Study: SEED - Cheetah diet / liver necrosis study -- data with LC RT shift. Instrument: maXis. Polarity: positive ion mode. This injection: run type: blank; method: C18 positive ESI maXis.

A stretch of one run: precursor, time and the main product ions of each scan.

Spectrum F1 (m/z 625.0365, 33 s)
mz,intensity
331.956,2
393.972,2
413.977,2
455.988,2
475.992,3
477.990,4
540.006,13
558.018,4
622.029,100
623.032,17

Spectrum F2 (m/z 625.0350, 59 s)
mz,intensity
331.955,3
393.971,4
415.975,2
455.987,3
475.994,3
477.990,6
540.006,14
558.016,4
622.028,100
623.032,17

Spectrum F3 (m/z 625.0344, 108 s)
mz,intensity
393.971,3
413.977,2
415.974,2
455.988,3
475.994,3
477.990,5
540.006,13
558.017,4
622.029,100
623.032,18

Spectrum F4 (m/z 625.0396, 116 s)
mz,intensity
393.971,3
413.974,2
455.987,2
475.992,2
477.990,5
540.005,12
541.009,2
558.017,4
622.029,100
623.031,18

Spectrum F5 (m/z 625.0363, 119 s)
mz,intensity
393.973,3
413.978,2
415.973,2
455.987,2
475.995,2
477.989,5
540.006,10
558.017,3
622.028,100
623.032,19

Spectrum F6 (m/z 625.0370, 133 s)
mz,intensity
393.971,2
415.972,1
455.990,2
475.994,2
477.990,4
540.006,10
541.009,2
558.018,4
622.028,100
623.031,17

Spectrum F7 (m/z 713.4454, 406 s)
mz,intensity
179.036,5
295.154,5
713.445,100

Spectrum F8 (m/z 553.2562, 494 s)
mz,intensity
184.883,5
299.350,6
302.796,6
550.630,100
551.636,35
553.262,30

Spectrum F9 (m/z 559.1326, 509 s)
mz,intensity
184.889,6
559.131,100

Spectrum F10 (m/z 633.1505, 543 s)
mz,intensity
223.063,2
281.052,3
285.012,2
286.015,2
287.010,3
355.076,2
356.071,3
357.069,4
358.073,2
633.150,100

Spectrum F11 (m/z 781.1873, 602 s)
mz,intensity
211.091,2
281.055,2
299.063,3
355.071,6
356.068,5
357.061,3
359.029,4
371.103,2
430.092,2
781.186,100

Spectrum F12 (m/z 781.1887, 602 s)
mz,intensity
223.067,3
226.047,3
285.012,2
355.070,6
356.075,3
357.066,9
359.028,3
361.026,3
431.090,3
781.188,100

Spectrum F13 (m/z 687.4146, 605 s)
mz,intensity
123.041,3
209.084,4
293.137,4
295.150,4
355.178,4
684.440,4
685.355,7
685.438,38
687.417,100

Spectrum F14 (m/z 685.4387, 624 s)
mz,intensity
121.061,6
137.059,6
181.082,14
251.127,7
295.152,8
311.153,7
325.166,7
683.342,7
683.456,11
685.435,100

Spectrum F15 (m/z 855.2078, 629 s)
mz,intensity
299.062,13
355.072,34
356.073,25
357.071,26
358.068,9
360.027,10
371.104,10
372.105,11
373.098,13
855.207,100

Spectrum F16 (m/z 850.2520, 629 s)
mz,intensity
223.063,16
285.011,14
299.061,37
341.017,19
355.070,100
356.069,39
357.068,23
359.031,21
371.101,43
429.086,20

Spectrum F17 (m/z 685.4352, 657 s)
mz,intensity
121.065,4
123.043,6
158.965,4
181.084,13
197.077,5
237.114,4
251.126,5
683.432,7
683.633,6
685.435,100

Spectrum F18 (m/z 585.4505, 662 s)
mz,intensity
107.967,5
137.056,5
181.083,4
237.105,4
267.120,4
529.391,5
582.371,7
583.272,4
583.363,6
585.451,100

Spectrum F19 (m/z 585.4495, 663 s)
mz,intensity
123.042,15
137.057,8
179.067,7
181.084,15
209.079,10
249.112,6
530.388,6
582.375,12
583.371,12
585.449,100

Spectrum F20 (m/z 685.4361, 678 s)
mz,intensity
685.436,100

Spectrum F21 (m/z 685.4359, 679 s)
mz,intensity
685.436,100

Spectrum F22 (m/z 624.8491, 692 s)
mz,intensity
90.975,4
158.965,5
195.098,3
216.924,6
226.951,8
294.938,4
540.006,14
558.011,4
622.028,100
623.034,18

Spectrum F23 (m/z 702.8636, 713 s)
mz,intensity
90.976,10
158.965,32
195.098,6
209.078,5
216.925,7
226.952,100
255.119,6
294.938,16
298.974,6
671.388,6

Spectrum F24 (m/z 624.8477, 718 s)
mz,intensity
90.978,4
158.966,11
216.923,13
226.952,17
413.982,4
477.992,8
540.006,12
558.018,4
622.027,100
623.033,17

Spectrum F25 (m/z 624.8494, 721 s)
mz,intensity
90.977,5
158.963,12
216.920,10
226.954,12
455.984,4
477.988,4
540.008,13
558.025,4
622.028,100
623.032,19

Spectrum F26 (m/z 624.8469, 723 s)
mz,intensity
158.964,8
216.924,8
218.921,3
226.953,13
475.994,5
477.987,5
540.004,12
558.010,3
622.029,100
623.031,13
